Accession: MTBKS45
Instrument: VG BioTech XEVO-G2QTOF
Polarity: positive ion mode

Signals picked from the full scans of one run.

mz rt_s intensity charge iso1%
355.063 259 2.8e2 - -
183.191 259 2.7e2 - -
736.090 259 3.9e2 - -
719.113 259 4.0e2 - -
381.050 259 2.7e2 - -
1075.170 259 2.7e2 1 68
698.195 259 4.7e2 - -
326.063 259 3.4e2 - -
331.115 259 4.6e2 - -
176.044 259 4.2e2 - -
372.135 259 3.3e2 - -
734.077 259 4.7e2 - -
347.094 259 3.5e2 - -
469.190 260 5.6e2 - -
719.123 260 3.9e2 1 43
518.140 260 3.3e2 - -
112.018 260 3.0e2 - -
110.020 260 6.4e2 - -
229.978 260 5.2e2 - -
545.119 260 3.1e2 - -
176.041 260 2.9e2 - -
331.119 260 3.3e2 - -
383.118 261 3.6e2 - -
339.076 261 6.3e2 - -
395.016 261 2.7e2 - -
209.068 261 2.7e2 - -
513.102 261 3.0e2 - -
469.190 261 4.5e2 - -
182.985 262 3.0e2 - -
335.158 262 2.9e2 - -
229.971 262 3.4e2 - -
679.157 262 5.0e2 - -
279.094 262 3.6e2 - -
128.950 262 3.2e2 - -
383.107 262 2.7e2 - -
339.075 262 4.4e2 - -
158.004 262 3.6e2 - -
171.994 263 2.7e2 - -
169.975 263 3.2e2 - -
435.023 263 3.1e2 - -
112.020 263 4.8e2 - -
325.059 263 3.9e2 - -
331.123 263 2.7e2 - -
325.055 264 3.1e2 - -
435.029 264 2.7e2 - -
339.069 264 4.3e2 - -
141.959 264 3.0e2 - -
113.964 265 3.3e2 - -
517.128 265 4.2e2 - -
130.965 265 3.6e2 - -
339.071 265 3.2e2 - -
184.044 266 2.7e2 - -
159.966 266 2.7e2 - -
340.085 266 3.5e2 - -
383.110 266 2.7e2 - -
209.155 267 4.0e2 - -
112.018 267 3.8e2 - -
199.988 267 2.7e2 - -
559.202 267 4.2e2 - -
209.151 267 3.5e2 - -
541.191 267 3.0e2 1 32
559.198 267 4.1e2 - -
158.003 267 3.3e2 - -
517.136 268 3.8e2 - -
133.102 268 4.7e2 1 13
231.055 268 2.7e2 - -
317.051 268 4.8e2 - -
112.017 268 3.8e2 - -
133.099 268 3.7e2 - -
237.116 269 5.0e2 - -
340.079 269 3.5e2 - -
113.964 269 2.7e2 - -
158.004 269 3.7e2 - -
559.201 269 2.9e2 - -
199.986 270 3.6e2 - -
199.991 270 3.3e2 - -
517.138 270 3.2e2 - -
340.084 270 3.5e2 - -
158.006 270 3.2e2 - -
156.965 271 3.2e2 - -
199.989 271 2.8e2 - -
182.983 271 4.3e2 - -
169.977 271 2.7e2 - -
469.182 271 2.6e2 - -
209.155 272 5.3e2 - -
472.160 272 3.7e2 - -
141.959 272 3.4e2 - -
109.026 273 2.6e2 - -
340.082 273 3.3e2 - -
182.986 273 3.8e2 - -
648.135 273 3.0e2 1 67
165.127 274 3.5e2 - -
169.978 274 3.2e2 - -
207.107 274 2.8e2 - -
112.018 274 4.0e2 - -
517.137 274 3.7e2 - -
648.122 274 2.7e2 - -
207.138 274 3.7e2 - -
236.171 275 3.4e2 - -
335.064 275 2.8e2 - -
154.989 275 2.9e2 - -
340.076 275 3.0e2 - -
487.128 276 2.7e2 - -
171.991 276 3.3e2 - -
112.018 276 4.4e2 - -
648.129 276 3.0e2 - -
199.990 277 3.7e2 - -
335.062 277 5.1e2 - -
409.167 277 3.3e2 - -
231.048 277 3.1e2 - -
127.038 278 2.9e2 - -
388.162 278 4.6e2 - -
182.986 278 3.8e2 - -
192.147 278 3.0e2 - -
133.099 278 6.1e2 - -
199.986 278 3.1e2 - -
112.020 278 4.1e2 - -
207.102 279 3.5e2 - -
409.086 279 3.1e2 - -
648.131 279 2.8e2 1 23
137.987 279 2.9e2 - -
112.016 279 3.4e2 - -
199.991 279 2.9e2 - -
199.986 279 2.7e2 - -
502.170 280 4.9e2 - -
576.171 280 4.5e2 - -
149.044 280 3.2e2 - -
577.183 280 3.8e2 - -
182.986 280 3.7e2 - -
112.015 281 2.7e2 - -
141.960 281 4.1e2 - -
384.150 281 3.6e2 - -
128.951 281 3.5e2 - -
638.246 281 2.7e2 - -
631.141 281 2.7e2 - -
592.175 281 3.6e2 - -
610.212 281 3.2e2 1 26
1202.400 281 3.9e2 - -
465.105 281 3.3e2 - -
207.141 281 6.3e2 - -
1202.420 281 2.9e2 - -
112.018 282 5.2e2 - -
559.197 282 2.8e2 - -
592.181 282 3.8e2 - -
192.068 282 6.0e2 1 17
158.004 283 4.2e2 - -
541.190 283 2.8e2 - -
207.139 283 3.9e2 - -
593.189 283 3.1e2 - -
141.960 283 3.1e2 - -
182.985 283 3.2e2 - -
158.000 283 2.9e2 - -
171.993 284 3.6e2 - -
141.962 284 3.4e2 - -
647.136 284 3.9e2 - -
171.149 285 3.2e2 - -
141.958 285 4.4e2 - -
575.170 285 4.0e2 - -
610.215 285 2.8e2 - -
112.021 285 2.9e2 - -
576.179 285 3.3e2 - -
205.122 286 4.2e2 - -
128.950 286 3.6e2 - -
169.978 286 3.5e2 - -
113.966 287 2.6e2 - -
648.121 287 3.0e2 - -
154.991 287 3.2e2 - -
182.985 287 3.6e2 - -
113.963 288 3.5e2 - -
130.964 288 6.0e2 - -
207.062 288 3.3e2 - -
141.960 290 3.5e2 - -
236.166 290 2.8e2 - -
207.066 290 4.7e2 - -
154.990 290 4.1e2 - -
199.987 290 3.8e2 - -
159.964 290 3.3e2 - -
171.994 291 3.8e2 - -
236.172 291 3.2e2 - -
159.965 291 2.7e2 - -
158.004 291 3.8e2 - -
128.953 291 4.5e2 - -
112.021 292 3.7e2 - -
158.001 292 3.4e2 - -
236.174 292 2.9e2 - -
199.990 292 2.8e2 - -
191.143 292 3.5e2 - -
159.968 292 3.0e2 - -
199.986 293 2.9e2 - -
111.522 293 2.8e2 - -
575.177 294 3.7e2 - -
191.141 294 3.3e2 - -
128.949 294 3.3e2 - -
647.141 294 2.9e2 - -
141.959 294 3.3e2 - -
154.994 294 2.8e2 - -
112.018 294 5.7e2 - -
171.993 294 3.1e2 - -
236.169 294 2.8e2 - -
128.953 295 2.7e2 - -
